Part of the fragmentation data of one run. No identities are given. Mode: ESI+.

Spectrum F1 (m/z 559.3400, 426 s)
m/z:85.077 | ab:426
m/z:95.050 | ab:478
m/z:127.023 | ab:459
m/z:128.924 | ab:486
m/z:149.098 | ab:503
m/z:204.954 | ab:940
m/z:222.964 | ab:7934
m/z:223.970 | ab:514
m/z:224.963 | ab:434
m/z:278.999 | ab:594
m/z:279.027 | ab:9999
m/z:280.030 | ab:1567
m/z:281.027 | ab:473
m/z:335.089 | ab:1400

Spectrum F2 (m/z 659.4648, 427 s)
m/z:87.045 | ab:159
m/z:89.061 | ab:224
m/z:90.075 | ab:98
m/z:117.092 | ab:136
m/z:132.867 | ab:115
m/z:171.140 | ab:102
m/z:191.042 | ab:101
m/z:214.100 | ab:129
m/z:419.262 | ab:680
m/z:420.265 | ab:137
m/z:491.284 | ab:575
m/z:659.465 | ab:9999

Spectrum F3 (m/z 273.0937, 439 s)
m/z:109.077 | ab:241
m/z:110.073 | ab:348
m/z:111.093 | ab:288
m/z:112.088 | ab:296
m/z:124.088 | ab:253
m/z:137.083 | ab:223
m/z:138.104 | ab:203
m/z:146.999 | ab:368
m/z:148.089 | ab:321
m/z:148.998 | ab:221
m/z:149.084 | ab:319
m/z:150.104 | ab:1348
m/z:165.011 | ab:793
m/z:167.009 | ab:686
m/z:174.011 | ab:1150
m/z:176.009 | ab:650
m/z:188.097 | ab:233
m/z:189.115 | ab:357
m/z:190.111 | ab:201
m/z:201.165 | ab:640
m/z:203.146 | ab:307
m/z:216.126 | ab:237
m/z:229.123 | ab:206
m/z:230.143 | ab:408
m/z:232.071 | ab:304
m/z:232.157 | ab:252
m/z:233.079 | ab:307
m/z:273.094 | ab:9999

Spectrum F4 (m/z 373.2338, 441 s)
m/z:90.977 | ab:6367
m/z:112.089 | ab:484
m/z:327.227 | ab:9999
m/z:328.236 | ab:2448
m/z:373.238 | ab:2170

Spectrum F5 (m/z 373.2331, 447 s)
m/z:90.977 | ab:7748
m/z:120.948 | ab:407
m/z:255.236 | ab:441
m/z:327.227 | ab:9999
m/z:328.231 | ab:2737
m/z:373.238 | ab:2807

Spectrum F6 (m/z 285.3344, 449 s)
m/z:85.103 | ab:61
m/z:285.334 | ab:9999

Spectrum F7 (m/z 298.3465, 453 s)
m/z:81.071 | ab:1627
m/z:83.087 | ab:1389
m/z:85.066 | ab:1127
m/z:85.102 | ab:1288
m/z:87.045 | ab:1111
m/z:90.978 | ab:1514
m/z:95.087 | ab:4552
m/z:97.102 | ab:1333
m/z:109.103 | ab:2222
m/z:110.073 | ab:1037
m/z:136.089 | ab:1130
m/z:137.083 | ab:1222
m/z:149.084 | ab:1408
m/z:149.134 | ab:1231
m/z:151.100 | ab:1558
m/z:162.999 | ab:3063
m/z:175.099 | ab:1601
m/z:182.781 | ab:1172
m/z:184.891 | ab:1522
m/z:239.237 | ab:9999
m/z:240.236 | ab:1833
m/z:257.307 | ab:1073
m/z:258.281 | ab:2170

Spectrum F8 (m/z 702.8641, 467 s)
m/z:80.949 | ab:666
m/z:90.978 | ab:4492
m/z:158.964 | ab:5312
m/z:216.926 | ab:528
m/z:226.930 | ab:601
m/z:226.951 | ab:9999
m/z:294.939 | ab:826
m/z:296.870 | ab:420
m/z:362.925 | ab:1621
m/z:430.922 | ab:602

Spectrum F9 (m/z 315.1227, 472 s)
m/z:84.960 | ab:1023
m/z:105.035 | ab:1957
m/z:149.060 | ab:9999
m/z:150.063 | ab:1224
m/z:176.903 | ab:434
m/z:194.911 | ab:1034
m/z:196.909 | ab:532
m/z:212.921 | ab:796
m/z:214.916 | ab:535
m/z:222.909 | ab:578
m/z:224.902 | ab:426
m/z:224.925 | ab:1066
m/z:226.921 | ab:578
m/z:240.920 | ab:483
m/z:250.901 | ab:1505
m/z:252.895 | ab:875
m/z:268.912 | ab:2585
m/z:269.903 | ab:478
m/z:270.860 | ab:582
m/z:270.906 | ab:1471

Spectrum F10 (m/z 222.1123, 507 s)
m/z:91.056 | ab:963
m/z:95.050 | ab:439
m/z:113.965 | ab:1562
m/z:119.049 | ab:2469
m/z:123.082 | ab:506
m/z:132.961 | ab:1097
m/z:137.964 | ab:1715
m/z:141.960 | ab:1401
m/z:149.025 | ab:552
m/z:153.960 | ab:540
m/z:155.975 | ab:9999
m/z:156.982 | ab:3459
m/z:159.948 | ab:460
m/z:159.971 | ab:1495
m/z:163.040 | ab:939
m/z:174.995 | ab:1267
m/z:177.959 | ab:6157
m/z:178.125 | ab:2243
m/z:182.964 | ab:561
m/z:184.075 | ab:526
m/z:200.972 | ab:8852
m/z:222.116 | ab:5053

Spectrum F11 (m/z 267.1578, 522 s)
m/z:81.071 | ab:806
m/z:84.961 | ab:756
m/z:95.087 | ab:1312
m/z:99.045 | ab:893
m/z:109.102 | ab:850
m/z:136.063 | ab:903
m/z:167.108 | ab:641
m/z:188.897 | ab:1406
m/z:209.119 | ab:731
m/z:215.025 | ab:584
m/z:215.898 | ab:746
m/z:216.891 | ab:6977
m/z:220.908 | ab:865
m/z:231.142 | ab:1027
m/z:234.906 | ab:3352
m/z:244.886 | ab:9999
m/z:245.890 | ab:954
m/z:249.151 | ab:1110
m/z:267.161 | ab:8471

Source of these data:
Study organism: Bike
Acquired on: Q Exactive
Preparation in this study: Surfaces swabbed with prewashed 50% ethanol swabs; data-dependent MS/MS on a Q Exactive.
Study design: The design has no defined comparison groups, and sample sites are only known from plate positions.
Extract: 50% ethanol swab
Material: swab of bike, helmet or lock surface
Setting: bike and helmet surfaces
Dataset: Wide MS Course Human Habitat Group 1
Repository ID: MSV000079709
